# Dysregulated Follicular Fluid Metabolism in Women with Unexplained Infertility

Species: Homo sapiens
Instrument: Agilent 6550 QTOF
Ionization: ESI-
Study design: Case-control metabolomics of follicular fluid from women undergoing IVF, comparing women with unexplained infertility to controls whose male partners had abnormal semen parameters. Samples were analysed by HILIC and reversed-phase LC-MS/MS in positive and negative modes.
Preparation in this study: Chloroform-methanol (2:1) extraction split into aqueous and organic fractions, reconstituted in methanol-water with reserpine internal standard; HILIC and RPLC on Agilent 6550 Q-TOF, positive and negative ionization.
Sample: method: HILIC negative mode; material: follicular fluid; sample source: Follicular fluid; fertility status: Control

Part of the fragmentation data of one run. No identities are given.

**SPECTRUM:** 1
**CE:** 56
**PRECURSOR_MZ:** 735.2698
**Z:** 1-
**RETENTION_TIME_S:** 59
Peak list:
237.090 100
238.091 10
239.088 5
//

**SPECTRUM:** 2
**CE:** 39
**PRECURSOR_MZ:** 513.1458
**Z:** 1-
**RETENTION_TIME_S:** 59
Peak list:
237.090 100
238.093 10
//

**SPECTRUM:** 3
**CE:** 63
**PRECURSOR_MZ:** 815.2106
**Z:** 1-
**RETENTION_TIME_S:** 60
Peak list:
237.091 100
238.092 9
//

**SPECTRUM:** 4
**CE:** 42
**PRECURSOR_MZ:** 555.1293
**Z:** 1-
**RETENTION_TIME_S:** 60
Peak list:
237.090 100
238.093 12
295.048 4
//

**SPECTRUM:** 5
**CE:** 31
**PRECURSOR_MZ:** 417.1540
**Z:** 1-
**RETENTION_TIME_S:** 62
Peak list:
237.091 100
238.093 8
//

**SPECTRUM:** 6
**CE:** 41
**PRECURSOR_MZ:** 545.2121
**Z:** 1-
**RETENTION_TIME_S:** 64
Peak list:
145.063 9
237.090 100
238.094 12
239.088 6
//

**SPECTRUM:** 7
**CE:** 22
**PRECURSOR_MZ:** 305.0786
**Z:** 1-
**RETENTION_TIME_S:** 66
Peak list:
101.020 6
127.049 6
145.060 19
187.069 4
237.090 100
238.069 5
238.092 19
239.071 5
239.089 9
//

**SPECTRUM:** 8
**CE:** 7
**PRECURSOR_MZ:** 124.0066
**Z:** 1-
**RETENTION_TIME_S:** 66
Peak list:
106.979 5
110.904 3
124.007 100
//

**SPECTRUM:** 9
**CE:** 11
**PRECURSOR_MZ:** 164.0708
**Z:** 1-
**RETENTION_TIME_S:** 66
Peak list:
103.055 100
104.058 99
108.006 56
116.988 47
147.032 60
147.887 74
//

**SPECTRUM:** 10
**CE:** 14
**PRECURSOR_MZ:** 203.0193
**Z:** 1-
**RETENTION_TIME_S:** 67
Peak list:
101.053 6
102.051 5
109.023 13
109.042 23
110.034 6
118.989 8
127.022 9
127.051 56
128.036 14
129.030 8
143.003 7
145.059 100
146.041 11
146.063 13
147.040 10
177.999 6
189.035 6
//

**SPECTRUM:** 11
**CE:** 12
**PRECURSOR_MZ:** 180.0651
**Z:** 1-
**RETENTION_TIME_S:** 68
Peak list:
101.016 6
112.037 5
113.019 7
114.032 11
114.053 27
119.049 18
124.006 100
126.002 6
163.028 20
180.065 20
//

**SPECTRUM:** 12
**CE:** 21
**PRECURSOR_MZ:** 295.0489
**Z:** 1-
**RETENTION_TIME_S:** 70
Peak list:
237.091 100
238.090 9
//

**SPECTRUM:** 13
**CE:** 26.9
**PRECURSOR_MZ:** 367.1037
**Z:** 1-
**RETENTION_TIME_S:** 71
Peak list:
101.014 8
105.022 11
107.056 7
113.021 100
114.028 8
115.016 25
124.006 16
125.023 23
125.039 17
127.006 23
127.019 46
128.053 8
130.046 16
145.031 25
145.051 17
147.036 8
155.077 7
157.032 54
164.072 7
169.033 17
170.972 11
170.985 13
180.086 8
181.061 10
187.039 59
187.069 8
189.031 8
205.055 15
207.054 7
217.048 14
237.090 13
247.059 21
259.061 15
277.058 14
307.082 26
367.108 26
//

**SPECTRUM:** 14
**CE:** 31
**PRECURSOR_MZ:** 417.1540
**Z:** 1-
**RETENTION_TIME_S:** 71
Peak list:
237.091 100
238.093 11
239.089 4
//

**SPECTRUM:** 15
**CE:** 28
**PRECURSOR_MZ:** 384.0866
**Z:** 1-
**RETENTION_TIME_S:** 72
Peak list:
119.034 9
124.006 100
126.006 5
164.062 12
164.072 9
237.089 87
238.067 9
238.094 9
239.081 6
//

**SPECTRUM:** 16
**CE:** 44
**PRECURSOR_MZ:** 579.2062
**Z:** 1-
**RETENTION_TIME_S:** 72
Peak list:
124.006 10
237.090 100
238.093 13
239.087 12
//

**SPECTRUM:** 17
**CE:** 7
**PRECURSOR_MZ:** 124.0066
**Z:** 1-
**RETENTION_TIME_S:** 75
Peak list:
124.005 100
//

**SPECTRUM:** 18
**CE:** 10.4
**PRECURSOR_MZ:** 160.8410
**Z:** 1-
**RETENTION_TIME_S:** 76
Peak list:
103.915 4
117.988 8
118.900 9
119.004 13
122.009 10
129.168 7
160.840 100
//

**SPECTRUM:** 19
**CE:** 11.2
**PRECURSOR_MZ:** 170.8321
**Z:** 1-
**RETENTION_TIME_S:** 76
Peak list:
104.032 64
113.037 59
115.042 59
116.049 43
126.879 46
129.046 26
131.055 41
131.077 26
134.861 25
136.863 100
136.924 22
154.928 29
//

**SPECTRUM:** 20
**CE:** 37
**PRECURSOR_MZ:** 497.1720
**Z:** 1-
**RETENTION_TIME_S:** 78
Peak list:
237.090 100
238.062 4
238.090 8
239.085 7
//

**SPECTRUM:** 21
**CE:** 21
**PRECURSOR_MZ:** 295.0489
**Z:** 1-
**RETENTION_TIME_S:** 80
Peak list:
237.089 100
238.091 10
//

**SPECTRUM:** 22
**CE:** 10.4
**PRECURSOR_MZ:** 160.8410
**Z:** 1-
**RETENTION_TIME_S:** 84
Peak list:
116.987 31
118.030 40
121.994 32
124.015 7
128.840 21
142.990 15
143.862 45
160.840 100
//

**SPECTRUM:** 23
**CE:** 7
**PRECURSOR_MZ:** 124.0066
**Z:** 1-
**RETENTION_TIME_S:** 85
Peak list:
106.979 8
124.005 100
//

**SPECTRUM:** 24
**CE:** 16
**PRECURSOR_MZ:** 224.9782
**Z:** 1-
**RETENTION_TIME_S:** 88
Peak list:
124.014 40
167.018 100
168.021 13
//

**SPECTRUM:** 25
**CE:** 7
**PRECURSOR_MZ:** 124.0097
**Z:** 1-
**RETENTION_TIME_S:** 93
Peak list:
123.885 14
124.006 100
124.172 8
124.331 10
//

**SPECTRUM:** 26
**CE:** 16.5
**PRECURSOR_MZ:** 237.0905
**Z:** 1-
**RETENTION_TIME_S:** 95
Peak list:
106.965 4
111.000 3
124.005 4
124.020 1
135.992 3
136.932 3
144.849 1
149.901 1
150.904 2
151.980 2
170.871 3
170.958 1
192.913 1
207.084 1
208.068 1
218.857 2
219.805 1
237.091 100
//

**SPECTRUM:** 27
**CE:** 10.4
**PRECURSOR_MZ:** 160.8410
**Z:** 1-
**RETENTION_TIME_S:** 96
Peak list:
117.988 17
118.001 12
128.868 16
129.854 16
160.842 100
//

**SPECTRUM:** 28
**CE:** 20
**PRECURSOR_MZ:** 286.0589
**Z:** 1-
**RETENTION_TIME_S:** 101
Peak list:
124.007 10
136.003 8
166.016 100
167.018 17
168.023 16
219.970 5
//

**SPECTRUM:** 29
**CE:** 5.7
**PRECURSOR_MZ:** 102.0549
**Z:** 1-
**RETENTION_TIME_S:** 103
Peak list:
102.042 62
102.057 100
//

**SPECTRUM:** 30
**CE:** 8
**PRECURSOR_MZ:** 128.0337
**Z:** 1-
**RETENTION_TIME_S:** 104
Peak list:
107.864 16
128.035 100
//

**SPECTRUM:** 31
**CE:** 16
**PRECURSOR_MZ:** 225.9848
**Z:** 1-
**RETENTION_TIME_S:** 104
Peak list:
100.039 29
124.033 5
126.017 5
150.013 5
168.026 100
169.030 4
170.034 5
210.925 5
//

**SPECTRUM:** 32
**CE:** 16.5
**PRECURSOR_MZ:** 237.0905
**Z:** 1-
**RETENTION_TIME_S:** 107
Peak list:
106.978 6
107.907 2
108.962 1
110.026 3
110.908 4
121.011 4
145.920 4
152.993 4
162.914 3
167.046 2
170.989 3
173.891 3
175.938 6
193.026 3
193.946 6
194.073 5
207.069 1
209.078 4
219.919 4
235.051 3
237.088 100
//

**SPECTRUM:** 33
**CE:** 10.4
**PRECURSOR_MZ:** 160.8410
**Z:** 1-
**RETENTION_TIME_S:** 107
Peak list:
103.037 14
118.917 3
120.918 18
125.991 2
129.866 16
143.891 7
160.841 100
//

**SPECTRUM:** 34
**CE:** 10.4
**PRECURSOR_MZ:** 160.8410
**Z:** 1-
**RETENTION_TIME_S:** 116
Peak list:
103.023 23
103.038 11
118.026 10
124.875 12
134.045 6
143.829 17
143.863 19
148.967 11
160.842 100
//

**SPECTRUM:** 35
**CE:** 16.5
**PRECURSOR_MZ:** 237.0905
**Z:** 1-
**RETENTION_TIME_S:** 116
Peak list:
103.997 4
106.976 4
107.985 3
110.905 2
117.928 2
120.001 6
120.013 2
127.867 3
128.891 3
146.840 2
158.939 1
170.893 1
174.012 3
176.113 1
194.060 2
194.976 3
201.823 1
203.926 2
207.063 6
208.055 2
223.861 2
235.068 2
237.089 100
//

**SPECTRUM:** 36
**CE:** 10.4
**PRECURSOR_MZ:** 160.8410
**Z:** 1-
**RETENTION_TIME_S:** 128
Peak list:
160.842 100
//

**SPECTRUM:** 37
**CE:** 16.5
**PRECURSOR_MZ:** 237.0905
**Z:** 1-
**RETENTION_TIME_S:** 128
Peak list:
102.956 2
106.965 5
108.973 4
127.841 1
128.891 3
132.903 4
135.996 2
144.929 3
149.866 2
150.904 1
151.907 2
158.925 2
162.916 2
170.889 2
192.919 4
193.050 5
193.940 2
194.062 3
201.836 1
210.884 2
219.869 1
223.028 1
237.088 100
//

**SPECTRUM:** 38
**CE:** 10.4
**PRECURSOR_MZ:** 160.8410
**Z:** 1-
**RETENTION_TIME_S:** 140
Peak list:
118.031 100
//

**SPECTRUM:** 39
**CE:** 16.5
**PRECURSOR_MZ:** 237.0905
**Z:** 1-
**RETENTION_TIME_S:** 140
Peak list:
102.943 2
106.933 2
106.979 3
108.991 2
130.868 3
130.880 2
132.871 2
136.008 1
136.911 1
151.028 5
163.898 4
167.866 3
170.850 3
170.894 2
174.886 2
194.070 1
201.833 1
207.079 2
208.067 2
237.090 100
//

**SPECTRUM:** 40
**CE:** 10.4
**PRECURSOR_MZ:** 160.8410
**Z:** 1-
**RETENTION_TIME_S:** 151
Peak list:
114.911 52
142.978 56
143.868 61
160.841 100
//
